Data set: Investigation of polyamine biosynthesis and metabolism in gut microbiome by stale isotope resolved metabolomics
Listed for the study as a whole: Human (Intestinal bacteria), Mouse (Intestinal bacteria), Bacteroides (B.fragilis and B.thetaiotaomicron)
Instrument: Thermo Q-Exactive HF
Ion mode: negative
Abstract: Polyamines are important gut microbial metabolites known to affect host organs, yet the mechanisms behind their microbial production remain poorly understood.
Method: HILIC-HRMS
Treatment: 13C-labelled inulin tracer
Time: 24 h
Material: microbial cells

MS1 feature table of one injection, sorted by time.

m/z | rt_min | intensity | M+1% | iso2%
59.0118 | 8.63 | 8.3e5 | 6 | -
190.0153 | 8.64 | 3.0e6 | - | -
68.9935 | 8.64 | 1.8e6 | - | -
88.0381 | 8.64 | 1.5e6 | - | -
135.0378 | 8.64 | 6.0e5 | - | -
189.0604 | 8.64 | 3.7e5 | - | -
128.0328 | 8.66 | 7.0e5 | - | -
115.0740 | 8.66 | 1.7e6 | - | -
91.0198 | 8.68 | 2.7e6 | - | -
93.0322 | 8.69 | 5.7e5 | - | -
150.0567 | 8.69 | 4.4e5 | - | -
65.0124 | 8.71 | 2.4e6 | - | -
68.9936 | 8.71 | 1.4e6 | 1 | -
59.0118 | 8.71 | 7.6e5 | - | -
128.0328 | 8.71 | 5.7e5 | - | -
88.0381 | 8.72 | 1.3e6 | - | -
93.0322 | 8.72 | 6.2e5 | - | -
61.9862 | 8.72 | 3.1e6 | - | -
91.0198 | 8.72 | 2.7e6 | - | -
61.9947 | 8.73 | 6.8e5 | - | -
115.0740 | 8.74 | 1.8e6 | - | -
61.9862 | 8.74 | 4.1e6 | - | -
91.0197 | 8.74 | 3.8e6 | - | -
154.0596 | 8.74 | 3.0e6 | - | -
101.0584 | 8.74 | 2.5e6 | - | -
65.0124 | 8.74 | 2.4e6 | - | -
88.0381 | 8.74 | 2.0e6 | - | -
68.9936 | 8.74 | 1.6e6 | - | -
93.0322 | 8.74 | 7.2e5 | - | -
135.0378 | 8.74 | 5.4e5 | - | -
62.9952 | 8.77 | 8.1e5 | - | -
61.9946 | 8.78 | 1.0e6 | - | -
61.9862 | 8.78 | 3.2e6 | - | -
154.0596 | 8.78 | 2.0e6 | - | -
68.9936 | 8.78 | 1.4e6 | - | -
147.0273 | 8.78 | 6.8e5 | - | -
91.0197 | 8.79 | 3.6e6 | - | -
94.9782 | 8.79 | 6.0e5 | - | -
128.0328 | 8.80 | 8.2e5 | - | -
167.9944 | 8.82 | 1.3e6 | - | -
65.0124 | 8.84 | 2.4e6 | - | -
145.0593 | 8.84 | 5.6e5 | - | -
61.9945 | 8.89 | 9.7e5 | - | -
121.0270 | 8.89 | 6.2e5 | - | -
61.9862 | 8.89 | 3.7e6 | - | -
65.0124 | 8.89 | 2.5e6 | - | -
88.0381 | 8.89 | 1.8e6 | 3 | 2
68.9936 | 8.89 | 1.7e6 | 1 | -
115.0740 | 8.89 | 1.6e6 | 6 | -
87.0428 | 8.89 | 7.2e5 | - | -
93.0322 | 8.89 | 7.1e5 | - | -
143.1052 | 8.89 | 6.6e5 | - | -
135.0378 | 8.89 | 5.2e5 | - | -
195.0484 | 8.90 | 1.7e6 | - | -
61.9944 | 8.90 | 1.4e6 | - | -
59.0118 | 8.90 | 9.1e5 | - | -
62.9952 | 8.92 | 8.3e5 | - | -
65.0124 | 8.93 | 2.0e6 | - | -
115.0740 | 8.93 | 1.6e6 | - | -
128.0328 | 8.93 | 1.2e6 | - | -
176.0449 | 8.93 | 9.7e5 | - | -
147.0273 | 8.93 | 8.4e5 | - | -
121.0270 | 8.93 | 7.8e5 | - | -
60.9787 | 8.94 | 5.2e5 | - | -
61.9944 | 8.95 | 1.1e6 | - | -
88.0382 | 8.96 | 6.9e5 | - | -
65.0124 | 8.97 | 2.2e6 | - | -
154.0596 | 8.97 | 8.4e5 | - | -
176.0449 | 8.97 | 7.2e5 | - | -
61.9862 | 9.00 | 2.5e6 | - | -
65.0124 | 9.00 | 2.2e6 | - | -
101.0584 | 9.01 | 2.5e6 | - | -
68.9936 | 9.01 | 1.9e6 | - | -
93.0322 | 9.01 | 8.3e5 | - | -
87.0428 | 9.01 | 7.9e5 | - | -
59.0118 | 9.01 | 7.8e5 | 6 | -
75.0065 | 9.01 | 4.6e5 | - | -
61.9946 | 9.03 | 1.1e6 | - | -
115.0740 | 9.04 | 1.8e6 | - | -
62.9952 | 9.04 | 1.0e6 | - | -
128.0328 | 9.04 | 9.9e5 | - | -
60.9785 | 9.05 | 6.3e5 | - | -
61.0040 | 9.05 | 4.9e5 | - | -
61.9862 | 9.06 | 3.0e6 | - | -
68.9936 | 9.09 | 1.5e6 | 1 | -
132.0277 | 9.09 | 1.1e6 | - | -
93.0322 | 9.09 | 6.6e5 | - | -
143.1052 | 9.09 | 6.3e5 | - | -
61.9944 | 9.10 | 1.5e6 | - | -
59.0118 | 9.10 | 7.8e5 | - | -
65.0124 | 9.12 | 2.4e6 | - | -
61.9946 | 9.12 | 1.1e6 | - | -
135.0378 | 9.12 | 7.3e5 | - | -
121.0270 | 9.12 | 6.8e5 | - | -
224.0031 | 9.12 | 3.9e5 | - | -
128.0328 | 9.16 | 1.8e6 | - | -
65.0124 | 9.17 | 2.3e6 | - | -
148.0500 | 9.17 | 1.6e6 | - | -
135.0378 | 9.17 | 9.9e5 | - | -
59.0118 | 9.17 | 7.3e5 | - | -
